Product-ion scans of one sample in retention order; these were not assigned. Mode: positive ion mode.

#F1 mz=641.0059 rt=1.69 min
mz | Int. %
247.0107 | 21
268.9200 | 19
269.9299 | 15
274.9282 | 18
347.1877 | 21
373.9469 | 19
379.1033 | 25
400.9229 | 19
414.9571 | 18
417.9639 | 21
419.2692 | 16
422.2291 | 20
455.9979 | 29
496.1431 | 25
500.8691 | 15
501.9965 | 20
518.9103 | 16
533.9992 | 21
539.9778 | 15
546.4131 | 16
559.9257 | 18
582.0182 | 23
583.0148 | 18
584.0375 | 16
602.0245 | 100
602.9974 | 28
633.0655 | 15
641.0039 | 94

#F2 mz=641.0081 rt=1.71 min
mz | Int. %
147.9502 | 20
165.9341 | 17
229.9070 | 18
248.0094 | 14
256.0493 | 14
320.3936 | 27
327.9818 | 15
356.9661 | 14
366.1303 | 17
379.8900 | 23
383.9597 | 17
393.9580 | 13
415.9615 | 20
423.4772 | 14
441.9044 | 20
455.9896 | 23
457.9845 | 20
475.1480 | 15
480.0125 | 15
480.1739 | 15
544.4628 | 18
571.2339 | 15
574.1177 | 21
602.0242 | 60
603.0299 | 22
616.0394 | 18
639.3504 | 38
641.0059 | 100

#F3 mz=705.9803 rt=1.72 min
mz | Int. %
82.9458 | 7
244.9269 | 8
247.0963 | 6
271.9571 | 8
282.9066 | 7
334.9937 | 6
335.9125 | 8
342.1291 | 6
355.1135 | 6
371.9787 | 7
375.0284 | 7
390.1502 | 11
438.1723 | 8
448.0530 | 8
456.9932 | 10
528.1863 | 8
536.9278 | 7
551.1650 | 8
587.9895 | 8
602.0255 | 9
622.0395 | 11
625.9873 | 9
643.9126 | 9
644.0109 | 100
644.3943 | 9
645.0036 | 23
646.0118 | 12
705.9810 | 13

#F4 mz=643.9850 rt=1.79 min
mz | Int. %
110.0722 | 24
215.1581 | 18
272.9317 | 18
279.0324 | 17
285.0206 | 21
288.8322 | 22
330.0126 | 18
404.9405 | 19
416.1542 | 22
458.9370 | 25
463.0952 | 18
477.9667 | 19
482.5573 | 17
501.9915 | 31
522.9360 | 17
561.5487 | 17
562.0153 | 21
562.5875 | 23
590.6129 | 17
594.8635 | 19
597.1594 | 17
602.0211 | 64
622.0410 | 36
632.3745 | 17
640.9955 | 100
641.5319 | 26
642.0266 | 17
642.1678 | 21

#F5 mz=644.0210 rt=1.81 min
mz | Int. %
204.0858 | 9
245.9363 | 11
291.9300 | 11
305.8069 | 14
315.9546 | 10
351.3755 | 11
357.0640 | 15
375.9558 | 9
377.0306 | 14
403.7837 | 9
413.1388 | 11
422.8788 | 9
439.9477 | 12
498.9109 | 11
521.6064 | 10
537.9836 | 15
541.9882 | 15
542.2546 | 10
544.5571 | 11
561.4355 | 13
562.0022 | 10
575.4651 | 10
591.2817 | 12
602.0260 | 41
617.9907 | 10
641.0031 | 100
641.5154 | 11
642.0107 | 20

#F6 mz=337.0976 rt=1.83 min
mz | Int. %
100.0769 | 77
118.0885 | 40
138.0576 | 65
179.0876 | 49
187.1160 | 77
189.0574 | 56
197.0444 | 63
214.7658 | 49
219.1539 | 56
220.1121 | 40
222.0849 | 70
228.9703 | 60
234.1307 | 44
242.9396 | 91
244.9731 | 53
245.0309 | 67
247.1467 | 100
249.1361 | 65
250.9371 | 74
251.0446 | 56
254.8458 | 58
270.8785 | 58
279.0693 | 42
289.0156 | 81
296.1519 | 58
320.1773 | 58
335.1020 | 84
335.1454 | 70

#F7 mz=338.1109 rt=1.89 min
mz | Int. %
84.0835 | 21
110.0742 | 22
129.0992 | 46
130.0452 | 32
130.0639 | 32
132.0418 | 21
135.0224 | 32
136.0750 | 26
150.0017 | 36
160.0842 | 28
177.0555 | 26
197.1082 | 26
208.0331 | 27
210.1226 | 19
214.0720 | 25
216.0409 | 32
219.1584 | 32
220.1523 | 29
246.0780 | 20
247.1375 | 21
265.0230 | 25
290.1743 | 19
294.7383 | 19
314.8637 | 24
319.7928 | 40
331.2106 | 21
336.1300 | 21
338.1147 | 100

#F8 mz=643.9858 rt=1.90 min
mz | Int. %
238.9728 | 8
282.9219 | 10
288.9278 | 12
294.9294 | 9
328.0002 | 8
350.9875 | 8
357.9992 | 10
369.7336 | 9
394.9886 | 10
402.9920 | 9
408.0191 | 15
419.2147 | 13
433.1545 | 10
540.0202 | 11
568.9075 | 9
569.5728 | 12
582.0195 | 13
583.0035 | 9
584.4271 | 10
596.4920 | 8
602.0170 | 48
603.0172 | 15
622.0105 | 13
631.4904 | 10
641.0083 | 100
641.2197 | 10
641.4506 | 9
641.5018 | 19

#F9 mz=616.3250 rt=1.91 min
mz | Int. %
186.9626 | 18
204.9718 | 21
206.9652 | 24
212.9124 | 29
228.9101 | 20
243.9354 | 38
245.9357 | 43
246.9188 | 55
247.9301 | 42
254.9247 | 20
267.9356 | 17
269.9364 | 43
274.9294 | 23
287.9445 | 52
289.9409 | 28
290.9257 | 20
311.9484 | 20
329.9608 | 17
331.9542 | 41
351.9568 | 23
393.9653 | 40
413.9751 | 27
415.9663 | 21
455.9866 | 20
475.9953 | 56
477.9860 | 24
540.0079 | 100
558.0163 | 51

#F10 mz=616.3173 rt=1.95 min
mz | Int. %
212.9148 | 41
213.1248 | 24
227.9242 | 50
243.9397 | 35
244.9238 | 31
245.9353 | 97
246.9213 | 36
247.9290 | 43
254.9256 | 33
267.9429 | 34
269.9351 | 33
274.9338 | 30
287.9442 | 22
289.9394 | 21
290.9236 | 26
292.9222 | 26
309.9479 | 26
329.9550 | 36
351.9568 | 32
373.9621 | 22
393.9676 | 55
413.9763 | 24
415.9786 | 32
455.9880 | 44
475.9888 | 36
477.9838 | 43
540.0049 | 100
558.0200 | 58

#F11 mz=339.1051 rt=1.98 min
mz | Int. %
101.0604 | 4
141.1015 | 5
142.1281 | 4
145.0280 | 16
146.0316 | 6
167.0121 | 6
174.1784 | 11
177.0519 | 68
178.0673 | 4
179.0601 | 6
179.0869 | 5
206.1118 | 5
218.8978 | 5
221.8707 | 4
227.0929 | 5
228.0780 | 8
230.9503 | 4
249.1472 | 5
266.1323 | 6
274.9091 | 9
292.0800 | 7
295.9726 | 5
301.0177 | 8
331.0645 | 6
337.0365 | 5
337.1022 | 100
337.2005 | 6
339.1062 | 13

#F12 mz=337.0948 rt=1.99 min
mz | Int. %
81.0743 | 25
86.0968 | 25
95.0826 | 27
107.0522 | 20
144.0992 | 24
145.0276 | 17
177.0504 | 100
178.0582 | 21
179.0565 | 20
193.0415 | 18
195.0529 | 18
197.1518 | 20
202.0299 | 18
206.1153 | 39
224.9654 | 18
260.8466 | 24
269.1530 | 19
277.0834 | 23
288.0703 | 34
297.1210 | 18
308.8915 | 25
310.0559 | 23
312.0667 | 32
312.6724 | 24
312.9733 | 22
313.1036 | 20
320.1867 | 30
323.9469 | 22

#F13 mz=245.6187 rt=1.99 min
mz | Int. %
85.0315 | 6
86.0991 | 100
90.9474 | 6
97.0283 | 8
118.0663 | 7
140.9898 | 10
141.0517 | 8
147.0873 | 4
171.0656 | 4
177.0011 | 6
191.0173 | 6
201.1245 | 6
202.0352 | 4
209.8320 | 9
217.0583 | 6
219.0793 | 21
220.9389 | 6
222.9367 | 6
226.1173 | 8
227.1105 | 6

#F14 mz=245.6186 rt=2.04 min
mz | Int. %
84.0503 | 4
86.0983 | 100
87.1022 | 8
104.0547 | 4
114.0374 | 16
115.0372 | 7
116.0332 | 4
116.0705 | 22
120.0845 | 4
127.1079 | 4
132.0559 | 4
132.1019 | 40
141.0657 | 10
166.0287 | 4
170.0793 | 4
171.0570 | 7
173.1287 | 4
199.0494 | 4
199.1825 | 7
200.1861 | 4
201.0481 | 6
202.0538 | 6
207.0191 | 4
217.0651 | 6
219.0157 | 4
219.0780 | 19
227.1690 | 4
231.1010 | 6

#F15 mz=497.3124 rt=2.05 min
mz | Int. %
84.9581 | 7
86.1002 | 7
129.1388 | 10
155.1224 | 9
203.1025 | 9
205.1093 | 6
216.9988 | 6
217.1028 | 9
243.1069 | 7
260.1624 | 6
284.1252 | 7
284.1634 | 8
304.7798 | 7
306.2079 | 6
350.2718 | 9
357.9155 | 7
362.2389 | 11
364.8171 | 6
377.2548 | 8
387.0492 | 7
409.6894 | 6
418.9133 | 6
451.0565 | 6
457.7022 | 6
468.9891 | 9
489.7680 | 7
495.3047 | 13
497.3121 | 100

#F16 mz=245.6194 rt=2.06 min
mz | Int. %
86.0983 | 100
87.0286 | 6
87.0981 | 6
114.0368 | 12
116.0742 | 12
132.1013 | 34
141.0647 | 15
152.0728 | 3
171.0572 | 12
194.0856 | 3
199.0507 | 18
199.1020 | 5
202.0603 | 7
217.0581 | 4
219.0754 | 11
220.0791 | 3

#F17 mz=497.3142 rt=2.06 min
mz | Int. %
113.1169 | 25
126.0521 | 23
148.0448 | 43
179.1152 | 28
204.0967 | 31
219.0152 | 25
225.0036 | 29
236.8305 | 35
306.0463 | 29
321.9642 | 27
329.9717 | 28
350.2699 | 29
351.2717 | 55
360.2353 | 30
362.8252 | 28
364.8401 | 28
368.1029 | 26
372.9300 | 25
373.2620 | 27
375.2358 | 35
377.2530 | 25
389.1702 | 32
397.9965 | 26
399.1056 | 27
405.9347 | 24
422.4695 | 27
495.1505 | 25
495.3025 | 100

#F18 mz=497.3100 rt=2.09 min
mz | Int. %
147.0469 | 22
152.0857 | 10
169.1356 | 10
193.0274 | 11
204.1007 | 34
225.1134 | 8
250.1134 | 10
272.1472 | 10
277.1457 | 9
293.2242 | 9
303.1807 | 8
321.1558 | 8
337.1310 | 8
348.2126 | 10
359.2445 | 8
360.2431 | 12
369.4497 | 13
378.9240 | 9
381.4575 | 10
393.8574 | 11
394.1563 | 8
400.1605 | 10
431.1093 | 13
460.1944 | 9
480.2717 | 17
495.3025 | 13
495.6907 | 10
497.3097 | 100

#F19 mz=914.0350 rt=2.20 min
mz | Int. %
175.0336 | 7
184.0690 | 5
293.0104 | 100
294.0168 | 12
295.0086 | 15
311.0193 | 11
320.0715 | 6
329.0672 | 5
348.9578 | 7
354.7589 | 8
356.0573 | 6
365.0522 | 5
414.0940 | 7
485.0033 | 10
489.9337 | 5
507.4530 | 6
514.0497 | 5
573.1176 | 6
580.0165 | 7
637.1133 | 5
637.5950 | 5
643.9955 | 23
664.3872 | 5
682.8707 | 5
737.5675 | 6
738.2380 | 6
747.9524 | 7
814.2689 | 6

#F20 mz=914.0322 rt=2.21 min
mz | Int. %
292.9683 | 8
293.0122 | 100
293.9529 | 5
294.0146 | 6
295.0029 | 11
311.0204 | 10
333.9624 | 4
410.9932 | 5
443.4311 | 6
486.0486 | 5
489.9271 | 5
494.0113 | 4
495.2454 | 4
504.9172 | 4
517.4251 | 6
541.4064 | 4
546.6264 | 4
595.9253 | 4
602.9097 | 4
622.0320 | 4
626.4698 | 6
644.0117 | 10
645.2558 | 4
688.9573 | 4
712.0173 | 7
716.0818 | 4
729.0645 | 4
839.1293 | 5

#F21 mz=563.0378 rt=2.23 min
mz | Int. %
187.1019 | 4
271.0294 | 5
291.1225 | 3
293.0120 | 100
294.0139 | 19
295.0152 | 4
295.1161 | 4
311.0215 | 12
334.0392 | 3
345.0011 | 6

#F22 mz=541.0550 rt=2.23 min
mz | Int. %
80.0512 | 3
92.0521 | 4
116.0268 | 7
128.1067 | 4
142.1060 | 6
156.0125 | 40
157.0100 | 8
159.0976 | 4
186.0885 | 4
208.9417 | 3
234.0697 | 3
243.9734 | 4
244.0941 | 5
271.0292 | 100
272.0368 | 19
311.0253 | 3
311.1860 | 3
349.6952 | 4
364.2124 | 4
377.1407 | 3
377.1686 | 4
403.0245 | 6
435.0698 | 4
464.1340 | 4
469.9561 | 4
498.4946 | 4
519.6647 | 4
538.3372 | 3

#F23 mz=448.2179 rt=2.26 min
mz | Int. %
102.0589 | 14
103.1294 | 13
141.0630 | 14
144.1350 | 8
169.0596 | 15
186.0864 | 9
199.1853 | 9
200.0283 | 11
201.1065 | 9
227.1724 | 13
263.1369 | 100
264.1389 | 20
271.0355 | 8
271.9504 | 12
272.0016 | 11
274.0699 | 8
298.0801 | 9
303.1775 | 9
317.1404 | 9
334.1389 | 11
391.8423 | 10
399.2106 | 10
405.1362 | 12
429.0301 | 9
429.2447 | 9
431.1935 | 18
431.2257 | 9
446.6977 | 14

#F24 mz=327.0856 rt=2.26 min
mz | Int. %
86.0983 | 41
100.0771 | 10
134.0451 | 12
145.0817 | 9
147.0548 | 10
171.1491 | 9
177.0227 | 9
179.0439 | 11
182.0483 | 100
183.0402 | 19
183.1478 | 9
190.0677 | 11
191.9090 | 10
192.0925 | 9
208.0240 | 88
209.0221 | 9
209.1252 | 15
215.1367 | 93
222.8986 | 9
226.0411 | 11
243.0911 | 9
253.9928 | 9
257.0821 | 13
272.0548 | 10
280.1259 | 9
284.0592 | 11
320.0821 | 9
327.0811 | 76

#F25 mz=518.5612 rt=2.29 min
mz | Int. %
122.0208 | 20
140.0654 | 32
186.0803 | 26
205.0986 | 21
209.1490 | 19
243.0879 | 24
244.1198 | 18
251.1052 | 26
303.0874 | 20
307.1797 | 21
313.0690 | 26
330.0137 | 26
342.0824 | 21
349.0802 | 55
355.0554 | 19
359.0698 | 35
368.9484 | 21
373.0759 | 31
389.0780 | 21
401.1632 | 19
408.1788 | 19
415.0796 | 24
433.1043 | 100
434.1085 | 27
459.7312 | 22
516.2357 | 23
516.7404 | 20
518.5589 | 32

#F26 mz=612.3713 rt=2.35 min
mz | Int. %
118.0863 | 100
119.0904 | 25
119.9590 | 8
182.1223 | 11
204.0313 | 9
218.0279 | 8
296.9175 | 9
307.0767 | 8
310.1426 | 10
321.0553 | 10
329.1536 | 9
339.0500 | 11
370.0291 | 9
398.9974 | 8
406.1562 | 12
419.2149 | 12
460.1043 | 10
484.9844 | 8
489.3523 | 14
495.2293 | 14
495.2936 | 55
496.2923 | 28
497.3101 | 8
499.7390 | 10
504.6610 | 9
528.5356 | 8
565.8071 | 10
610.3643 | 9

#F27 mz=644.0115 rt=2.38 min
mz | Int. %
125.9908 | 5
129.0674 | 5
177.0558 | 5
189.0848 | 5
223.0733 | 5
288.9393 | 5
289.9803 | 6
298.9818 | 7
337.0220 | 4
393.9780 | 6
443.0571 | 5
478.0385 | 5
486.1452 | 5
493.8107 | 6
495.2835 | 9
496.2982 | 6
500.0012 | 5
506.7211 | 5
518.0004 | 5
575.1067 | 5
583.6084 | 8
598.1061 | 5
602.0165 | 19
630.7482 | 6
639.9868 | 8
640.9958 | 26
641.5112 | 9
644.0071 | 100

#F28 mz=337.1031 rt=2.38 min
mz | Int. %
114.0903 | 5
117.0729 | 5
129.1045 | 6
132.0810 | 8
141.0193 | 6
143.1124 | 11
152.0541 | 5
182.9318 | 5
201.1183 | 9
216.0308 | 5
216.1030 | 7
216.1560 | 9
231.9052 | 6
236.0137 | 5
236.0811 | 5
241.0359 | 5
262.0835 | 6
262.9778 | 6
263.0407 | 6
265.9979 | 6
270.0534 | 6
292.1177 | 5
292.1463 | 5
316.1883 | 7
320.1645 | 5
329.1733 | 8
329.8521 | 6
337.1081 | 100

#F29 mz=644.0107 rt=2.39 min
mz | Int. %
184.1558 | 5
227.9876 | 5
244.9291 | 8
254.0836 | 5
287.0628 | 7
322.9183 | 6
331.1617 | 6
333.0951 | 7
336.9489 | 5
338.1140 | 7
353.1061 | 7
355.1553 | 5
372.0605 | 5
414.2532 | 6
422.2323 | 5
428.4753 | 6
440.1058 | 8
451.0971 | 7
466.8456 | 6
530.1689 | 5
562.0162 | 8
572.2804 | 6
602.0244 | 17
617.9633 | 6
641.0078 | 21
641.2751 | 7
641.5027 | 6
644.0070 | 100

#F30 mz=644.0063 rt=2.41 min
mz | Int. %
158.0904 | 6
171.1163 | 7
203.1117 | 6
204.9804 | 6
214.1279 | 6
229.9140 | 7
264.9388 | 6
317.0994 | 9
337.0650 | 14
411.0215 | 6
421.0578 | 6
447.1358 | 6
455.9972 | 8
474.2458 | 6
505.2384 | 6
509.1576 | 7
520.0159 | 7
546.1658 | 8
561.9780 | 6
582.0142 | 6
597.4875 | 9
602.0212 | 12
620.3701 | 7
637.9583 | 6
641.0056 | 6
641.3524 | 7
641.4936 | 7
644.0087 | 100

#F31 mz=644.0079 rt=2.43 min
mz | Int. %
179.0016 | 3
244.0982 | 4
287.0564 | 4
310.9961 | 3
311.0578 | 4
326.9987 | 3
349.8378 | 3
358.0089 | 3
371.0701 | 4
383.7180 | 3
414.6527 | 4
421.0796 | 3
442.1344 | 3
478.0023 | 3
479.9872 | 4
481.0930 | 3
487.5732 | 4
499.3092 | 3
505.3575 | 3
506.4865 | 3
525.2439 | 5
541.0408 | 3
599.4393 | 3
602.0139 | 10
628.2324 | 4
641.0019 | 17
641.5134 | 9
644.0081 | 100

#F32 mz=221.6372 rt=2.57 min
mz | Int. %
100.0770 | 6
107.0495 | 100
108.0536 | 13
121.0655 | 9
139.0987 | 3
149.0593 | 5
206.1164 | 45
207.1197 | 9

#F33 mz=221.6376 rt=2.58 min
mz | Int. %
107.0500 | 100
108.0552 | 5
121.0643 | 4
149.0615 | 6
206.1155 | 53
207.1182 | 8

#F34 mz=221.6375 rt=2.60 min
mz | Int. %
84.9625 | 3
105.0431 | 5
107.0498 | 100
108.0546 | 6
121.0666 | 6
149.0606 | 3
174.0938 | 3
206.1169 | 33
207.1186 | 7
220.0874 | 5

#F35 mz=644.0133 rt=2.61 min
mz | Int. %
134.0940 | 4
202.0794 | 5
227.0359 | 6
286.8848 | 6
291.9196 | 5
309.9554 | 5
350.1064 | 5
350.9570 | 6
434.1262 | 5
464.9180 | 6
485.5037 | 5
490.0862 | 5
506.7650 | 5
511.2845 | 5
522.1607 | 5
527.0762 | 5
527.6523 | 5
538.1022 | 5
565.1282 | 5
574.0433 | 6
582.1425 | 6
601.0654 | 7
602.0214 | 21
612.5586 | 5
632.7755 | 6
640.3272 | 5
640.9994 | 24
644.0098 | 100

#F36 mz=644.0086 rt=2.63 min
mz | Int. %
157.0950 | 5
243.9320 | 4
253.1844 | 4
301.0773 | 4
302.0184 | 5
328.1630 | 4
342.0276 | 4
364.1346 | 10
387.7190 | 4
402.9417 | 5
407.2270 | 4
433.9625 | 4
437.1209 | 5
439.9868 | 4
459.0455 | 6
504.6819 | 4
517.9846 | 6
554.9056 | 5
562.0175 | 5
572.2043 | 5
593.9675 | 4
602.0237 | 21
632.3329 | 5
641.0087 | 11
641.5114 | 6
642.0336 | 7
642.3658 | 5
644.0093 | 100

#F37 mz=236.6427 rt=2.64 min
mz | Int. %
101.0612 | 7
107.0484 | 26
129.0683 | 7
137.0589 | 100
138.0620 | 6
139.0589 | 5
150.0632 | 6
163.1195 | 10
170.1722 | 6
174.9781 | 7
179.0721 | 5
184.1158 | 4
192.9953 | 6
193.0137 | 5
195.0485 | 9
198.0793 | 5
204.0620 | 5
206.1162 | 42
211.9899 | 9
217.0341 | 7
218.1659 | 9
225.0164 | 9
229.0081 | 5
230.0098 | 8
232.9660 | 9

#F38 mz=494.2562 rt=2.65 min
mz | Int. %
90.0561 | 4
99.0833 | 4
119.0579 | 3
130.0900 | 3
144.1026 | 3
155.1186 | 4
188.0757 | 7
190.0922 | 6
199.0646 | 4
217.1001 | 5
221.0951 | 3
229.1499 | 4
230.9007 | 3
245.0882 | 3
251.0739 | 5
252.0654 | 3
253.0841 | 5
265.0833 | 5
296.1929 | 3
298.0113 | 4
306.1448 | 5
312.2062 | 3
337.2110 | 6
359.1698 | 3
365.0934 | 3
411.1420 | 3
478.2684 | 5
494.2618 | 100

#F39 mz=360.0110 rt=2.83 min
mz | Int. %
78.0349 | 45
86.0977 | 100
132.1031 | 39
134.0516 | 35
136.0765 | 35
149.0365 | 43
167.0565 | 35
174.0553 | 40
201.1224 | 37
206.9957 | 53
207.0774 | 97
208.0031 | 43
227.1809 | 72
235.2932 | 40
245.0799 | 39
247.9317 | 44
253.0154 | 55
257.1828 | 51
271.1205 | 41
291.1604 | 44
312.9817 | 40
318.1792 | 75
334.8644 | 37
338.0992 | 36
338.9145 | 63
342.0815 | 49
353.1635 | 43
358.2441 | 45

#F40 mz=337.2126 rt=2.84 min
mz | Int. %
86.0980 | 21
91.0545 | 15
95.0882 | 21
132.1067 | 26
136.0774 | 14
142.1267 | 24
143.1164 | 20
159.1451 | 32
171.1078 | 20
175.0706 | 14
180.0868 | 16
196.1172 | 15
221.0921 | 19
234.9874 | 15
237.9772 | 17
240.0857 | 14
265.1706 | 14
271.1523 | 15
273.1033 | 18
281.1718 | 22
289.1245 | 21
291.0664 | 16
320.2041 | 14
321.6747 | 15
331.2107 | 19
333.0978 | 18
335.1922 | 24
337.2112 | 100

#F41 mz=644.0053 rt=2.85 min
mz | Int. %
170.0620 | 8
171.1165 | 5
201.0130 | 6
212.1144 | 5
215.0794 | 5
253.1123 | 5
271.0558 | 5
282.2252 | 5
302.1282 | 5
328.1936 | 5
330.1992 | 5
338.1677 | 5
357.0499 | 6
370.1874 | 5
413.9235 | 5
415.7844 | 6
503.1690 | 7
505.2562 | 5
538.0558 | 5
554.0052 | 5
567.3414 | 7
602.0197 | 25
620.1024 | 5
621.7309 | 5
641.0072 | 17
641.4297 | 5
641.5322 | 8
644.0087 | 100

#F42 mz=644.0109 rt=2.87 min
mz | Int. %
147.0409 | 11
182.1550 | 9
211.0315 | 9
219.1043 | 10
242.1569 | 12
265.1627 | 9
274.0462 | 12
309.1572 | 9
352.0219 | 13
389.0563 | 10
391.0218 | 11
422.1971 | 10
460.6602 | 9
487.2062 | 10
490.7637 | 9
508.5960 | 10
512.0204 | 9
555.6917 | 9
562.1543 | 13
572.6916 | 10
582.0160 | 13
586.6472 | 14
602.0256 | 31
602.1740 | 12
640.9917 | 30
641.5067 | 16
642.3770 | 17
644.0116 | 100

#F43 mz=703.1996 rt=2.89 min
mz | Int. %
97.0338 | 12
127.0376 | 9
162.0553 | 100
190.0428 | 26
204.0609 | 10
208.0581 | 18
216.0638 | 11
283.1094 | 9
290.0699 | 8
318.1440 | 10
334.0910 | 28
335.0844 | 11
352.0999 | 11
370.0125 | 9
391.1368 | 9
410.0349 | 9
430.0609 | 13
463.9362 | 12
542.2062 | 10
546.9023 | 11
577.4968 | 12
580.1729 | 13
606.7934 | 9
614.4920 | 9
643.9421 | 9
644.0152 | 58
700.4247 | 9
703.1982 | 62

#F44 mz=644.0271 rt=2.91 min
mz | Int. %
107.0533 | 34
204.1031 | 37
206.0704 | 36
208.0627 | 35
215.1472 | 30
281.1843 | 37
296.1349 | 34
297.0313 | 43
323.0080 | 36
331.9688 | 38
339.0881 | 32
373.2240 | 35
384.0929 | 44
389.1057 | 32
402.6897 | 32
436.4615 | 31
491.4373 | 38
516.1033 | 31
540.0040 | 34
565.9301 | 32
583.1023 | 38
591.0974 | 34
602.0214 | 100
622.0292 | 54
640.9990 | 85
641.4984 | 88
641.8251 | 46
642.0948 | 33

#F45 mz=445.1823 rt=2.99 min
mz | Int. %
81.0770 | 5
86.0996 | 21
119.0504 | 5
120.0046 | 6
173.1324 | 6
185.1634 | 9
186.0237 | 5
189.0683 | 6
190.1519 | 5
191.0276 | 6
192.1889 | 5
196.1391 | 6
203.1236 | 6
221.1260 | 5
226.8967 | 5
249.8771 | 6
263.1217 | 5
320.6674 | 6
322.2248 | 5
328.1901 | 8
329.0697 | 7
332.0827 | 6
341.7058 | 6
353.3831 | 5
386.7063 | 6
387.4493 | 6
398.1815 | 5
445.1833 | 100

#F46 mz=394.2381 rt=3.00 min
mz | Int. %
86.0950 | 9
120.0796 | 23
129.0993 | 18
157.0956 | 26
176.0382 | 9
229.1523 | 74
230.1557 | 10
266.1658 | 27
271.1234 | 16
280.1669 | 14
301.1708 | 9
308.9646 | 9
313.1832 | 17
314.6925 | 46
315.1611 | 10
315.1981 | 13
322.1128 | 9
327.7191 | 11
328.6891 | 56
329.1901 | 14
349.0242 | 11
350.7273 | 31
351.2170 | 10
360.0120 | 10
371.7416 | 13
385.2374 | 34
391.2406 | 11
394.2374 | 100

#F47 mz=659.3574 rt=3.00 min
mz | Int. %
86.0981 | 13
120.0801 | 14
147.0773 | 12
159.0771 | 12
182.1012 | 12
185.0967 | 10
224.1040 | 19
226.1538 | 36
227.0369 | 10
228.0951 | 32
229.1517 | 54
246.1120 | 15
247.1205 | 10
286.1416 | 13
308.9905 | 10
333.1390 | 40
333.2147 | 10
355.1300 | 14
413.2085 | 11
422.8391 | 10
493.8082 | 10
507.1409 | 10
511.2953 | 12
531.2886 | 10
601.8370 | 11
641.0081 | 26
657.3139 | 12
659.3569 | 100

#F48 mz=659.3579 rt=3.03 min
mz | Int. %
129.1063 | 4
129.1588 | 3
139.0885 | 5
157.0595 | 6
175.0670 | 5
216.1001 | 6
226.1539 | 9
227.1570 | 4
228.0932 | 8
229.1544 | 56
230.1573 | 5
246.1056 | 8
250.1265 | 7
268.1228 | 5
296.6774 | 4
313.1898 | 6
333.1367 | 12
334.1426 | 4
376.2220 | 9
426.1689 | 4
472.2971 | 6
572.3191 | 6
610.3539 | 5
611.3651 | 4
641.0066 | 6
644.3234 | 4
650.8576 | 4
659.3575 | 100

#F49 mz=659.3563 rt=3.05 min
mz | Int. %
120.0805 | 13
129.1028 | 5
131.0822 | 6
147.0773 | 13
157.0604 | 7
157.0949 | 14
159.0759 | 6
171.1114 | 9
175.0675 | 9
181.0944 | 11
185.0943 | 7
187.1053 | 6
200.1057 | 11
214.1310 | 5
226.1513 | 22
228.0910 | 9
229.1525 | 60
268.1309 | 10
287.1372 | 5
288.1196 | 5
316.1365 | 5
333.1374 | 9
376.2271 | 11
536.8006 | 5
559.3340 | 12
593.3541 | 5
610.3637 | 7
659.3566 | 100

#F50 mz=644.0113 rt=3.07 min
mz | Int. %
131.0433 | 5
204.1069 | 8
204.9726 | 4
210.9401 | 6
222.8921 | 5
227.1682 | 5
228.1348 | 5
241.0784 | 5
252.9452 | 5
301.1101 | 5
310.1373 | 8
316.8690 | 5
360.0028 | 5
447.2470 | 5
464.4830 | 5
473.1048 | 5
541.9922 | 8
560.6888 | 7
568.5239 | 5
585.7332 | 5
596.2469 | 6
602.0208 | 13
622.0306 | 5
640.7996 | 5
640.9959 | 19
641.5155 | 16
641.8808 | 8
644.0062 | 100

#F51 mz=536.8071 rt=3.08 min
mz | Int. %
146.0587 | 10
147.1126 | 16
157.0978 | 11
158.1079 | 11
171.0750 | 13
181.1334 | 12
185.0912 | 21
229.1529 | 59
286.1389 | 15
310.2158 | 10
320.9850 | 10
343.1781 | 13
354.1213 | 11
403.3017 | 10
406.1429 | 12
423.4413 | 11
447.4940 | 11
448.2448 | 17
452.8869 | 11
471.2571 | 13
474.0991 | 12
482.1145 | 11
482.7070 | 11
507.7824 | 11
510.0979 | 14
527.8044 | 32
534.2444 | 12
536.8056 | 100

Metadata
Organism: Homo sapiens
Acquired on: impact
Clinical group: healthy
Material: feces
Extract: ethanol-water (9:1)
Time: day 6
Method: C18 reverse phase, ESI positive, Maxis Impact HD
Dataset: Malawi Legume Study
